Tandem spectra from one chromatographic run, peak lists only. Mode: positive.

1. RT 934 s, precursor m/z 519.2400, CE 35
333.280 <0.04> / 370.138 <0.21> / 371.244 <0.14> / 388.126 <0.14> / 409.780 <0.07> / 410.501 <0.04> / 455.418 <0.10> / 456.203 <0.31> / 474.207 <0.04> / 483.302 <0.49> / 484.266 <0.52> / 501.138 <1.00> / 502.293 <0.34> / 510.221 <0.05>

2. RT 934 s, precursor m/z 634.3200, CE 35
227.114 <0.04> / 244.196 <1.00> / 324.249 <0.06> / 340.329 <0.10> / 341.197 <0.04> / 358.194 <0.47> / 391.293 <0.11> / 403.072 <0.04> / 488.139 <0.07> / 532.268 <0.24> / 598.312 <0.07> / 615.216 <0.06> / 616.242 <0.21> / 617.364 <0.38>

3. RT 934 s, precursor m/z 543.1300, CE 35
226.866 <0.08> / 340.323 <0.11> / 358.258 <1.00> / 359.209 <0.06> / 368.372 <0.06> / 396.101 <0.34> / 412.273 <0.08> / 430.281 <0.27> / 454.189 <0.11> / 480.851 <0.09> / 498.456 <0.18> / 524.627 <0.17> / 525.386 <0.30> / 526.319 <0.38>

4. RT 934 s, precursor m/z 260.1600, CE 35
129.032 <0.07> / 146.915 <0.04> / 185.152 <0.03> / 242.120 <1.00> / 243.174 <0.89> / 250.909 <0.07> / 253.843 <0.02>

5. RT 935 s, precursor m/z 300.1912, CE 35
183.132 <0.12> / 187.113 <1.00> / 211.003 <0.79> / 282.143 <0.04>

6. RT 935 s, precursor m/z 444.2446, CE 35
197.197 <0.03> / 203.115 <0.57> / 214.075 <0.11> / 217.242 <0.02> / 224.082 <0.04> / 225.045 <0.03> / 242.095 <0.38> / 245.266 <0.04> / 246.170 <0.03> / 324.965 <0.03> / 339.315 <0.02> / 426.238 <1.00> / 427.215 <0.58> / 435.214 <0.04>

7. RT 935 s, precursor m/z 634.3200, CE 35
244.142 <1.00> / 277.182 <0.07> / 323.138 <0.06> / 340.223 <0.08> / 341.280 <0.17> / 358.269 <0.52> / 391.236 <0.16> / 488.365 <0.12> / 520.941 <0.06> / 532.181 <0.28> / 615.678 <0.06> / 616.290 <0.22> / 617.423 <0.41> / 625.070 <0.05>

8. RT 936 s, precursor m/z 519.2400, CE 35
246.145 <0.04> / 370.155 <0.25> / 371.173 <0.13> / 388.279 <0.18> / 409.852 <0.13> / 455.439 <0.08> / 456.205 <0.35> / 474.347 <0.05> / 483.322 <0.55> / 484.246 <0.54> / 501.184 <1.00> / 502.273 <0.39> / 509.760 <0.06> / 510.509 <0.06>

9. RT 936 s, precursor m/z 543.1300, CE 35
226.015 <0.09> / 315.163 <0.21> / 331.205 <0.15> / 340.247 <0.14> / 358.161 <1.00> / 378.975 <0.09> / 396.150 <0.37> / 397.279 <0.09> / 430.325 <0.32> / 454.369 <0.10> / 498.383 <0.20> / 508.472 <0.14> / 525.285 <0.39> / 526.269 <0.48>

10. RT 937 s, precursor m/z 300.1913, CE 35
183.008 <0.11> / 187.074 <1.00> / 210.990 <0.72> / 282.057 <0.04>

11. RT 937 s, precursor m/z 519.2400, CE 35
370.090 <0.19> / 371.161 <0.12> / 388.058 <0.11> / 409.702 <0.07> / 455.674 <0.10> / 456.325 <0.22> / 466.047 <0.05> / 474.396 <0.06> / 483.287 <0.41> / 484.234 <0.57> / 501.140 <1.00> / 502.171 <0.30> / 505.452 <0.04> / 510.023 <0.03>

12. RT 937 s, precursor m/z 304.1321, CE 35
103.964 <0.04> / 126.892 <0.24> / 150.044 <0.13> / 154.906 <1.00> / 173.011 <0.03> / 175.011 <0.08> / 215.061 <0.14> / 229.070 <0.04> / 247.125 <0.07> / 258.077 <0.09> / 259.185 <0.02> / 268.142 <0.09> / 286.078 <0.34> / 287.194 <0.20>

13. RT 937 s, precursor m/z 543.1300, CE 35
227.107 <0.07> / 331.283 <0.08> / 340.293 <0.10> / 358.315 <1.00> / 396.243 <0.45> / 426.269 <0.07> / 430.326 <0.23> / 437.041 <0.12> / 454.279 <0.14> / 508.398 <0.09> / 524.261 <0.12> / 525.317 <0.32> / 526.431 <0.32> / 533.744 <0.08>

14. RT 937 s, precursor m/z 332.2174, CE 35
147.968 <0.04> / 185.100 <0.09> / 213.079 <0.56> / 215.165 <0.03> / 219.096 <0.06> / 243.057 <1.00> / 314.287 <0.50> / 315.285 <0.03> / 322.875 <0.05>

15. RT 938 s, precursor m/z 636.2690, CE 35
244.172 <0.17> / 245.178 <0.13> / 288.765 <0.06> / 306.990 <0.07> / 324.842 <1.00> / 342.966 <0.06> / 358.157 <0.11> / 359.353 <0.07> / 392.238 <0.05> / 487.005 <0.65> / 504.913 <0.05> / 533.326 <0.06> / 617.294 <0.14> / 618.319 <0.23>

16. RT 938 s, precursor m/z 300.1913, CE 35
183.089 <0.16> / 187.042 <1.00> / 211.009 <0.79> / 282.175 <0.02>

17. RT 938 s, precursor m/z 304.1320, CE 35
103.848 <0.03> / 127.000 <0.29> / 149.967 <0.11> / 155.001 <1.00> / 175.054 <0.11> / 215.030 <0.18> / 229.126 <0.03> / 247.150 <0.05> / 257.901 <0.08> / 258.928 <0.03> / 268.067 <0.05> / 286.142 <0.40> / 287.132 <0.23> / 294.811 <0.04>

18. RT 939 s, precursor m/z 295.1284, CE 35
93.103 <0.03> / 102.015 <0.03> / 119.948 <0.85> / 129.913 <0.09> / 147.970 <1.00> / 165.942 <0.03> / 219.155 <0.03> / 220.018 <0.04> / 249.146 <0.25> / 260.106 <0.10> / 277.160 <0.74> / 278.023 <0.05> / 285.959 <0.09> / 286.696 <0.03>

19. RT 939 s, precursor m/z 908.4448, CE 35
332.270 <0.03> / 355.162 <0.03> / 419.299 <0.06> / 437.378 <1.00> / 472.337 <0.05> / 536.322 <0.03> / 569.335 <0.02> / 708.542 <0.03> / 775.292 <0.03> / 803.501 <0.21> / 872.502 <0.08> / 889.782 <0.04> / 890.486 <0.44> / 891.592 <0.04>

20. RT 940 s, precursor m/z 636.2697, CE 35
244.165 <0.18> / 245.193 <0.07> / 271.129 <0.05> / 306.938 <0.05> / 325.090 <1.00> / 343.083 <0.10> / 358.152 <0.10> / 359.268 <0.05> / 486.877 <0.79> / 505.005 <0.12> / 534.490 <0.06> / 617.411 <0.13> / 618.451 <0.23> / 619.407 <0.05>

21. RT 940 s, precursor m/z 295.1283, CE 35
101.882 <0.04> / 120.053 <0.60> / 129.850 <0.06> / 148.022 <0.84> / 249.162 <0.21> / 259.123 <0.04> / 260.087 <0.09> / 263.088 <0.02> / 277.016 <1.00> / 278.162 <0.03> / 285.847 <0.08> / 286.740 <0.05>

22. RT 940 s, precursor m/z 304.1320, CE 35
103.984 <0.03> / 127.031 <0.22> / 132.896 <0.03> / 149.963 <0.10> / 154.989 <1.00> / 175.088 <0.07> / 187.130 <0.03> / 215.073 <0.14> / 229.120 <0.03> / 247.113 <0.06> / 257.964 <0.08> / 268.185 <0.06> / 286.143 <0.34> / 287.205 <0.15>

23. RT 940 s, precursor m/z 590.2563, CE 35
240.072 <0.09> / 258.128 <0.41> / 276.129 <0.53> / 298.251 <0.14> / 315.169 <0.41> / 358.994 <0.09> / 427.331 <0.14> / 444.297 <1.00> / 458.343 <0.12> / 555.283 <0.12> / 556.429 <0.21> / 571.412 <0.21> / 572.308 <0.60> / 573.229 <0.79>

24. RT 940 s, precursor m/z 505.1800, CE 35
209.120 <0.38> / 225.066 <0.28> / 226.157 <0.91> / 243.200 <1.00> / 244.206 <0.28> / 263.175 <0.71> / 320.243 <0.20> / 357.121 <0.29> / 358.139 <0.24> / 470.496 <0.16> / 486.362 <0.83> / 487.352 <0.80> / 488.317 <0.50> / 495.603 <0.20>

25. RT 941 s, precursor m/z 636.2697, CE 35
244.128 <0.21> / 245.099 <0.11> / 288.836 <0.05> / 307.057 <0.05> / 324.931 <1.00> / 343.195 <0.05> / 359.265 <0.09> / 486.346 <0.08> / 487.018 <0.40> / 488.267 <0.06> / 504.858 <0.08> / 600.237 <0.06> / 617.305 <0.11> / 618.372 <0.30>

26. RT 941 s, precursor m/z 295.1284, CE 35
119.934 <0.83> / 129.965 <0.14> / 147.954 <1.00> / 219.080 <0.04> / 219.926 <0.03> / 248.118 <0.04> / 249.160 <0.24> / 260.204 <0.10> / 277.083 <0.91> / 278.055 <0.05> / 286.012 <0.16>

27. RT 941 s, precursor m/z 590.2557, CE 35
240.105 <0.07> / 241.113 <0.07> / 258.129 <0.34> / 276.123 <0.46> / 298.145 <0.23> / 315.098 <0.53> / 427.310 <0.07> / 444.223 <1.00> / 458.377 <0.12> / 555.335 <0.15> / 556.273 <0.17> / 571.376 <0.20> / 572.485 <0.48> / 573.398 <0.70>

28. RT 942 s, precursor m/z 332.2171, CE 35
148.016 <0.04> / 184.914 <0.07> / 213.063 <0.12> / 215.239 <0.04> / 219.170 <0.06> / 226.825 <0.08> / 243.066 <1.00> / 252.235 <0.06> / 286.024 <0.12> / 300.275 <0.08> / 314.194 <0.31> / 315.338 <0.10> / 322.972 <0.15> / 324.283 <0.04>

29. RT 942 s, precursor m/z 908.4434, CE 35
332.204 <0.04> / 372.901 <0.04> / 419.342 <0.04> / 437.305 <1.00> / 454.124 <0.04> / 472.327 <0.03> / 536.115 <0.03> / 704.820 <0.03> / 785.449 <0.03> / 803.400 <0.18> / 810.701 <0.02> / 872.446 <0.04> / 890.502 <0.35> / 891.618 <0.02>

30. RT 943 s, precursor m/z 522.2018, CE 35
324.313 <0.03> / 325.043 <0.32> / 342.909 <0.11> / 373.226 <0.13> / 434.408 <0.03> / 457.073 <0.03> / 458.267 <0.03> / 485.204 <0.08> / 486.414 <0.39> / 487.077 <0.78> / 503.284 <0.17> / 504.182 <0.22> / 504.921 <1.00> / 513.899 <0.04>

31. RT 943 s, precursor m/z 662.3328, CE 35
313.111 <0.08> / 400.182 <0.09> / 401.193 <0.09> / 418.269 <0.29> / 419.439 <0.09> / 436.180 <0.48> / 443.325 <0.32> / 476.260 <0.40> / 522.229 <0.09> / 557.362 <0.31> / 626.236 <0.08> / 627.164 <0.19> / 644.364 <1.00> / 645.438 <0.31>

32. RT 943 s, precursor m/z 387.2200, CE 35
187.071 <0.16> / 203.091 <1.00> / 215.188 <0.07> / 217.098 <0.03> / 254.127 <0.23> / 272.126 <0.14> / 288.211 <0.05> / 343.198 <0.04> / 347.666 <0.02> / 369.242 <0.19> / 377.899 <0.06> / 378.685 <0.03> / 381.414 <0.02>

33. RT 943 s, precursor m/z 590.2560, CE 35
223.114 <0.09> / 258.081 <0.48> / 276.030 <0.67> / 298.141 <0.19> / 315.201 <0.53> / 427.255 <0.16> / 443.516 <0.22> / 444.218 <1.00> / 553.682 <0.13> / 555.082 <0.33> / 556.220 <0.19> / 571.387 <0.28> / 572.434 <0.46> / 573.366 <0.71>

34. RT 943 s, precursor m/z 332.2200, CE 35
147.960 <0.02> / 185.106 <0.10> / 213.031 <0.79> / 215.140 <0.04> / 219.111 <0.06> / 226.988 <0.03> / 243.087 <1.00> / 297.100 <0.02> / 314.203 <0.55> / 322.785 <0.08>

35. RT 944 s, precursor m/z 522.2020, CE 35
162.883 <0.04> / 324.951 <0.29> / 336.389 <0.02> / 372.977 <0.04> / 388.889 <0.04> / 391.059 <0.03> / 414.965 <0.02> / 486.315 <0.25> / 487.025 <1.00> / 503.287 <0.14> / 504.420 <0.33> / 505.061 <0.60> / 513.778 <0.04>

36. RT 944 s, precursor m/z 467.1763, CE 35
170.020 <0.03> / 205.122 <0.08> / 217.216 <0.07> / 263.032 <0.07> / 302.116 <0.10> / 320.155 <0.46> / 338.177 <0.03> / 385.227 <0.04> / 403.207 <0.22> / 421.258 <0.03> / 431.248 <0.34> / 449.174 <1.00> / 457.899 <0.08>

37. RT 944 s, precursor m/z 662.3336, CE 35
401.233 <0.13> / 418.240 <0.36> / 419.218 <0.14> / 436.266 <0.81> / 443.279 <0.27> / 476.267 <0.26> / 539.323 <0.31> / 540.376 <0.12> / 549.310 <0.11> / 557.419 <0.42> / 626.210 <0.12> / 627.377 <0.19> / 644.353 <1.00> / 645.314 <0.42>

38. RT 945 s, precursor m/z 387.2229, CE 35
185.157 <0.04> / 187.103 <0.27> / 203.121 <1.00> / 223.263 <0.07> / 225.181 <0.04> / 253.999 <0.56> / 270.253 <0.05> / 272.042 <0.31> / 288.277 <0.27> / 352.393 <0.04> / 369.206 <0.36> / 370.420 <0.11> / 378.099 <0.11> / 379.062 <0.08>

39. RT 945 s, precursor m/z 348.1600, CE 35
150.009 <0.17> / 154.904 <0.04> / 171.128 <0.18> / 199.095 <1.00> / 201.103 <0.03> / 217.242 <0.03> / 219.055 <0.03> / 229.050 <0.09> / 247.082 <0.72> / 286.193 <0.03> / 304.076 <0.18> / 312.219 <0.05> / 313.249 <0.03> / 330.101 <0.43>

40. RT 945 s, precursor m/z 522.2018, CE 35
162.957 <0.04> / 324.985 <0.30> / 343.013 <0.16> / 373.260 <0.20> / 435.276 <0.03> / 458.331 <0.04> / 485.443 <0.07> / 486.259 <0.15> / 486.971 <1.00> / 503.316 <0.19> / 504.362 <0.40> / 504.981 <0.59> / 512.972 <0.04> / 513.804 <0.06>

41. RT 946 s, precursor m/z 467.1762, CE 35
148.095 <0.03> / 205.026 <0.07> / 217.138 <0.09> / 263.139 <0.05> / 284.080 <0.04> / 302.185 <0.12> / 320.112 <0.34> / 334.166 <0.03> / 338.185 <0.04> / 385.186 <0.03> / 403.252 <0.18> / 431.179 <0.43> / 449.218 <1.00> / 457.809 <0.03>

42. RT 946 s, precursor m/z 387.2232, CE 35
187.060 <0.19> / 203.036 <1.00> / 211.263 <0.04> / 215.120 <0.08> / 252.935 <0.04> / 254.097 <0.35> / 270.232 <0.04> / 271.964 <0.31> / 288.195 <0.10> / 364.877 <0.02> / 369.214 <0.28> / 378.258 <0.03>

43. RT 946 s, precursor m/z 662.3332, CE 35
331.375 <0.09> / 418.271 <0.23> / 419.132 <0.10> / 425.508 <0.09> / 436.267 <0.43> / 443.230 <0.33> / 476.257 <0.24> / 522.006 <0.18> / 539.156 <0.12> / 557.383 <0.25> / 626.301 <0.07> / 627.360 <0.20> / 644.337 <1.00> / 645.385 <0.45>

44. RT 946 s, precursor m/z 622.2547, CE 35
324.288 <0.12> / 324.969 <1.00> / 342.887 <0.20> / 450.900 <0.06> / 486.943 <0.65> / 505.927 <0.06> / 528.473 <0.20> / 578.343 <0.07> / 586.134 <0.06> / 591.578 <0.06> / 602.979 <0.10> / 604.221 <0.21> / 610.335 <0.06> / 612.499 <0.07>

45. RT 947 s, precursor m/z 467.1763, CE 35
187.096 <0.04> / 205.056 <0.11> / 217.142 <0.07> / 263.065 <0.07> / 284.107 <0.04> / 302.071 <0.12> / 320.210 <0.48> / 364.158 <0.02> / 385.166 <0.04> / 403.186 <0.18> / 421.073 <0.04> / 431.197 <0.51> / 449.151 <1.00> / 457.774 <0.03>

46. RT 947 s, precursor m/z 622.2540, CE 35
324.983 <1.00> / 342.987 <0.33> / 377.370 <0.14> / 378.222 <0.23> / 399.699 <0.07> / 449.450 <0.07> / 451.111 <0.12> / 486.680 <0.85> / 504.617 <0.21> / 528.541 <0.25> / 530.383 <0.11> / 585.339 <0.08> / 603.446 <0.26> / 604.311 <0.24>

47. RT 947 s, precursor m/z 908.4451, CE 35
322.104 <0.04> / 332.320 <0.02> / 419.315 <0.14> / 437.218 <1.00> / 444.290 <0.02> / 536.269 <0.05> / 569.151 <0.04> / 746.737 <0.02> / 765.551 <0.05> / 785.591 <0.05> / 803.435 <0.18> / 872.273 <0.02> / 890.440 <0.36> / 891.187 <0.02>

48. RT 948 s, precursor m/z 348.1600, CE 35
132.854 <0.05> / 150.012 <0.14> / 171.006 <0.22> / 199.073 <1.00> / 201.233 <0.03> / 217.142 <0.06> / 229.057 <0.14> / 247.158 <0.68> / 278.986 <0.03> / 304.206 <0.20> / 312.252 <0.04> / 324.743 <0.04> / 330.134 <0.63> / 338.864 <0.11>

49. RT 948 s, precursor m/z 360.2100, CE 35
148.050 <0.12> / 162.985 <0.04> / 185.163 <0.15> / 212.131 <0.15> / 213.119 <1.00> / 229.143 <0.37> / 246.236 <0.03> / 288.870 <0.05> / 324.879 <0.42> / 326.091 <0.11> / 342.247 <0.41> / 343.220 <0.86> / 350.855 <0.07> / 351.922 <0.07>

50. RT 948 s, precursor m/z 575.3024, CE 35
217.081 <0.08> / 227.118 <0.06> / 313.154 <0.07> / 329.962 <0.04> / 331.085 <0.23> / 342.245 <0.08> / 349.150 <0.34> / 415.282 <0.05> / 425.291 <0.11> / 443.213 <0.88> / 539.231 <0.04> / 540.329 <0.05> / 557.290 <1.00> / 558.339 <0.18>

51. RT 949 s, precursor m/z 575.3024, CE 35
216.993 <0.08> / 234.108 <0.06> / 313.155 <0.08> / 331.130 <0.25> / 342.361 <0.08> / 349.131 <0.36> / 350.237 <0.06> / 425.223 <0.10> / 443.250 <0.95> / 444.344 <0.20> / 539.278 <0.06> / 540.248 <0.06> / 557.341 <1.00> / 558.302 <0.45>

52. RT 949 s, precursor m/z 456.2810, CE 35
244.130 <1.00> / 245.145 <0.12>

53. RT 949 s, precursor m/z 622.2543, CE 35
289.103 <0.07> / 324.973 <1.00> / 343.223 <0.15> / 377.248 <0.08> / 378.270 <0.09> / 390.431 <0.07> / 471.955 <0.07> / 486.308 <0.15> / 486.982 <0.33> / 528.627 <0.29> / 603.207 <0.10> / 604.334 <0.27> / 605.202 <0.08> / 607.494 <0.07>

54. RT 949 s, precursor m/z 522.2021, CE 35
325.962 <0.14> / 342.268 <0.17> / 343.846 <0.13> / 356.970 <0.13> / 376.323 <0.17> / 429.654 <0.13> / 435.436 <0.18> / 487.310 <0.56> / 488.154 <0.94> / 504.307 <0.42> / 505.223 <0.82> / 505.945 <1.00> / 513.516 <0.34> / 514.464 <0.35>

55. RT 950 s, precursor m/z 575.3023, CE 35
217.122 <0.08> / 227.093 <0.06> / 234.104 <0.04> / 313.074 <0.07> / 330.111 <0.05> / 331.150 <0.25> / 342.371 <0.09> / 349.241 <0.34> / 415.306 <0.04> / 425.311 <0.09> / 443.206 <0.96> / 540.256 <0.04> / 557.329 <1.00> / 558.346 <0.18>

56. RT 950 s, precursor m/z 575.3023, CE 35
217.051 <0.09> / 234.106 <0.07> / 313.212 <0.07> / 331.152 <0.27> / 332.150 <0.07> / 342.329 <0.10> / 349.221 <0.35> / 350.208 <0.07> / 425.201 <0.08> / 443.219 <0.89> / 444.329 <0.22> / 540.338 <0.06> / 557.314 <1.00> / 558.314 <0.62>

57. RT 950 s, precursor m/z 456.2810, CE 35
227.219 <0.02> / 244.116 <1.00> / 245.214 <0.13>

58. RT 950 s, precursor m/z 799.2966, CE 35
288.898 <0.18> / 295.219 <1.00> / 308.152 <0.12> / 458.864 <0.13> / 479.133 <0.10> / 487.831 <0.10> / 543.878 <0.14> / 608.411 <0.16> / 665.678 <0.15> / 686.812 <0.23> / 701.415 <0.18> / 745.114 <0.09> / 755.651 <0.17> / 781.457 <0.35>

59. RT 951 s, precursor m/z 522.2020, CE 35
324.749 <0.07> / 325.963 <0.15> / 332.407 <0.09> / 336.170 <0.06> / 351.258 <0.07> / 374.093 <0.17> / 377.197 <0.07> / 435.320 <0.14> / 487.825 <1.00> / 504.403 <0.36> / 505.333 <0.40> / 506.069 <0.47> / 513.901 <0.26> / 514.552 <0.16>

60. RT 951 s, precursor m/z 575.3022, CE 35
217.033 <0.08> / 227.082 <0.06> / 234.123 <0.06> / 313.272 <0.07> / 329.968 <0.05> / 331.139 <0.27> / 342.183 <0.10> / 349.118 <0.35> / 425.213 <0.08> / 443.220 <0.84> / 462.227 <0.04> / 540.248 <0.06> / 557.324 <1.00> / 558.287 <0.20>

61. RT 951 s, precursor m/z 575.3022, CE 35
217.145 <0.07> / 234.181 <0.07> / 313.133 <0.05> / 331.180 <0.25> / 332.191 <0.05> / 342.228 <0.08> / 349.182 <0.39> / 425.237 <0.07> / 443.252 <0.94> / 444.311 <0.21> / 540.400 <0.06> / 557.298 <1.00> / 558.285 <0.46> / 559.278 <0.05>

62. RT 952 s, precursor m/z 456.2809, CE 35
146.962 <0.02> / 227.169 <0.02> / 244.100 <1.00> / 245.129 <0.19>

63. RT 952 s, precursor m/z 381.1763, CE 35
133.006 <0.04> / 147.107 <0.03> / 221.092 <0.21> / 249.063 <1.00> / 261.920 <0.03> / 362.188 <0.04> / 363.269 <0.18> / 364.156 <0.03> / 371.698 <0.05> / 372.370 <0.04>

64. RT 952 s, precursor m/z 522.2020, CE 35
324.869 <0.19> / 325.740 <0.22> / 331.857 <0.13> / 429.346 <0.11> / 430.667 <0.13> / 435.328 <0.19> / 451.843 <0.07> / 472.722 <0.08> / 487.772 <1.00> / 504.436 <0.19> / 505.455 <0.86> / 506.314 <0.23> / 513.797 <0.18> / 514.605 <0.13>

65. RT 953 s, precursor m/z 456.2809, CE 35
227.230 <0.02> / 244.117 <1.00>

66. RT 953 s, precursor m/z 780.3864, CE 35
225.034 <0.03> / 243.082 <0.02> / 332.396 <0.03> / 419.226 <0.04> / 437.282 <1.00> / 536.407 <0.05> / 554.259 <0.07> / 675.451 <0.08> / 744.295 <0.08> / 762.332 <0.28>

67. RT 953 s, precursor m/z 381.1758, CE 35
221.175 <0.13> / 249.033 <1.00> / 261.217 <0.03> / 362.209 <0.03> / 363.174 <0.17> / 364.310 <0.02> / 371.762 <0.03>

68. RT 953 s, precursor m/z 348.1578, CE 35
132.996 <0.06> / 150.054 <0.30> / 171.126 <0.23> / 180.998 <0.06> / 199.104 <1.00> / 214.094 <0.05> / 217.126 <0.04> / 228.952 <0.08> / 232.892 <0.03> / 247.157 <0.57> / 304.217 <0.17> / 312.211 <0.06> / 330.197 <0.42> / 339.754 <0.03>

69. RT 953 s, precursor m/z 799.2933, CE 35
295.112 <1.00> / 450.488 <0.11> / 483.517 <0.24> / 486.667 <0.28> / 500.268 <0.12> / 571.677 <0.23> / 612.403 <0.16> / 667.529 <0.14> / 682.972 <0.23> / 728.415 <0.11> / 741.304 <0.10> / 780.604 <0.10> / 781.364 <0.16> / 790.021 <0.13>

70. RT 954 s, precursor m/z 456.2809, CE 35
147.034 <0.02> / 227.175 <0.03> / 244.093 <1.00>

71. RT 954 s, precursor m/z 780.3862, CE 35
225.273 <0.02> / 243.115 <0.05> / 322.292 <0.03> / 332.130 <0.03> / 419.226 <0.05> / 437.337 <1.00> / 554.386 <0.06> / 637.560 <0.03> / 675.562 <0.05> / 736.380 <0.05> / 744.357 <0.05> / 762.454 <0.36>

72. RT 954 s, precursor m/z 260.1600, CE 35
146.991 <0.02> / 170.953 <0.02> / 242.107 <1.00> / 243.056 <0.85>

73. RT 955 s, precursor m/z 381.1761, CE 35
132.958 <0.03> / 221.162 <0.17> / 249.003 <1.00> / 261.113 <0.05> / 262.152 <0.04> / 362.246 <0.07> / 363.192 <0.21> / 371.666 <0.06>

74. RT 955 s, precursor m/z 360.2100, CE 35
148.073 <0.10> / 183.209 <0.04> / 185.122 <0.16> / 211.888 <0.13> / 213.093 <1.00> / 228.994 <0.47> / 243.189 <0.04> / 324.835 <0.32> / 326.136 <0.15> / 341.656 <0.12> / 342.296 <0.27> / 343.218 <0.68> / 349.967 <0.04> / 350.688 <0.08>

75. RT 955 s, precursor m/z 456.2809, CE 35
227.162 <0.03> / 244.128 <1.00>

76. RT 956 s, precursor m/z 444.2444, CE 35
197.077 <0.04> / 199.046 <0.02> / 203.111 <0.79> / 214.101 <0.12> / 224.077 <0.06> / 224.958 <0.04> / 242.107 <0.58> / 244.205 <0.03> / 298.124 <0.03> / 409.244 <0.03> / 422.172 <0.02> / 426.235 <1.00> / 427.145 <0.65> / 435.403 <0.08>

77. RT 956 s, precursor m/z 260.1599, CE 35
129.096 <0.02> / 242.156 <1.00> / 243.109 <0.90>

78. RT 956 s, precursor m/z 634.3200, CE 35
240.997 <0.06> / 244.120 <1.00> / 277.220 <0.06> / 340.167 <0.17> / 358.192 <0.53> / 391.249 <0.07> / 471.537 <0.06> / 488.118 <0.16> / 532.161 <0.20> / 535.745 <0.10> / 591.011 <0.07> / 612.352 <0.06> / 616.515 <0.39> / 617.448 <0.46>

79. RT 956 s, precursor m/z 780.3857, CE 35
225.061 <0.02> / 419.408 <0.05> / 437.263 <1.00> / 536.348 <0.02> / 554.308 <0.11> / 675.486 <0.09> / 744.499 <0.10> / 762.439 <0.36>

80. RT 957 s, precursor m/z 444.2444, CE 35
197.118 <0.04> / 203.057 <0.79> / 214.156 <0.13> / 224.138 <0.04> / 225.129 <0.04> / 242.112 <0.46> / 245.049 <0.03> / 246.241 <0.04> / 298.099 <0.03> / 409.361 <0.02> / 425.651 <0.12> / 426.294 <1.00> / 427.256 <0.77> / 435.406 <0.05>

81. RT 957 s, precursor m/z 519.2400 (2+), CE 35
370.175 <0.21> / 371.168 <0.11> / 388.219 <0.10> / 409.950 <0.11> / 455.358 <0.10> / 456.252 <0.35> / 466.367 <0.04> / 473.201 <0.04> / 474.286 <0.05> / 483.352 <0.50> / 484.274 <0.43> / 501.149 <1.00> / 502.263 <0.24> / 836.376 <0.06>

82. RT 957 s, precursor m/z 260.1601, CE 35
170.957 <0.04> / 242.143 <1.00> / 243.099 <0.79>

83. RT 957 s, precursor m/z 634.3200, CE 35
227.143 <0.05> / 244.177 <1.00> / 277.154 <0.08> / 324.097 <0.06> / 340.276 <0.11> / 341.153 <0.13> / 358.244 <0.73> / 391.302 <0.11> / 488.384 <0.09> / 502.190 <0.05> / 532.231 <0.21> / 616.331 <0.37> / 617.373 <0.47> / 619.502 <0.09>

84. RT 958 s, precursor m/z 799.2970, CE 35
295.113 <1.00> / 583.753 <0.19> / 599.210 <0.20> / 624.629 <0.21> / 634.510 <0.30> / 635.179 <0.29> / 637.536 <0.35> / 663.196 <0.22> / 665.464 <0.32> / 710.137 <0.24> / 737.502 <0.32> / 746.741 <0.19> / 780.817 <0.50> / 781.609 <0.37>

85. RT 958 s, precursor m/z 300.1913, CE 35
183.088 <0.10> / 187.034 <1.00> / 211.023 <0.65> / 282.177 <0.03>

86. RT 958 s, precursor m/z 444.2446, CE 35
197.052 <0.04> / 203.046 <0.60> / 214.190 <0.08> / 224.118 <0.06> / 225.124 <0.03> / 241.995 <0.43> / 244.200 <0.03> / 245.177 <0.06> / 246.182 <0.04> / 409.324 <0.02> / 426.252 <1.00> / 427.239 <0.57> / 435.128 <0.05> / 435.959 <0.03>

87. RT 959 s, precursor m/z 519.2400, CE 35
246.175 <0.05> / 370.076 <0.23> / 371.228 <0.09> / 388.201 <0.10> / 409.798 <0.09> / 456.202 <0.36> / 466.179 <0.06> / 474.303 <0.09> / 483.328 <0.52> / 484.183 <0.53> / 500.465 <0.13> / 501.220 <1.00> / 502.230 <0.35> / 509.907 <0.05>

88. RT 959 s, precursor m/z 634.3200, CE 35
227.203 <0.03> / 244.078 <1.00> / 324.243 <0.06> / 340.282 <0.12> / 341.165 <0.13> / 358.189 <0.49> / 391.237 <0.17> / 486.457 <0.03> / 488.483 <0.08> / 532.270 <0.20> / 599.459 <0.06> / 615.496 <0.05> / 616.330 <0.21> / 617.274 <0.39>

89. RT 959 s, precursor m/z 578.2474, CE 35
240.189 <0.08> / 241.169 <0.08> / 258.245 <0.14> / 276.130 <0.23> / 349.216 <0.09> / 351.252 <0.13> / 387.211 <0.15> / 444.159 <0.13> / 445.272 <0.44> / 446.397 <0.13> / 542.311 <0.11> / 559.335 <1.00> / 560.331 <0.37> / 568.842 <0.11>

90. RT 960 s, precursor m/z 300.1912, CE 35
183.007 <0.11> / 187.037 <1.00> / 211.057 <0.71> / 282.268 <0.04>

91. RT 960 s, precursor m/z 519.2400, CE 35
370.077 <0.18> / 371.216 <0.13> / 388.151 <0.15> / 409.745 <0.14> / 410.382 <0.05> / 438.065 <0.04> / 455.469 <0.17> / 456.272 <0.33> / 474.299 <0.05> / 483.309 <0.51> / 484.242 <0.49> / 501.171 <1.00> / 502.344 <0.33> / 509.985 <0.09>

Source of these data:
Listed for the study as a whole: food metagenome, blank sample
Mass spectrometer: LTQ-FT (Thermo Fisher Scientific)
Sample: organism: food metagenome; food: Natto
Title: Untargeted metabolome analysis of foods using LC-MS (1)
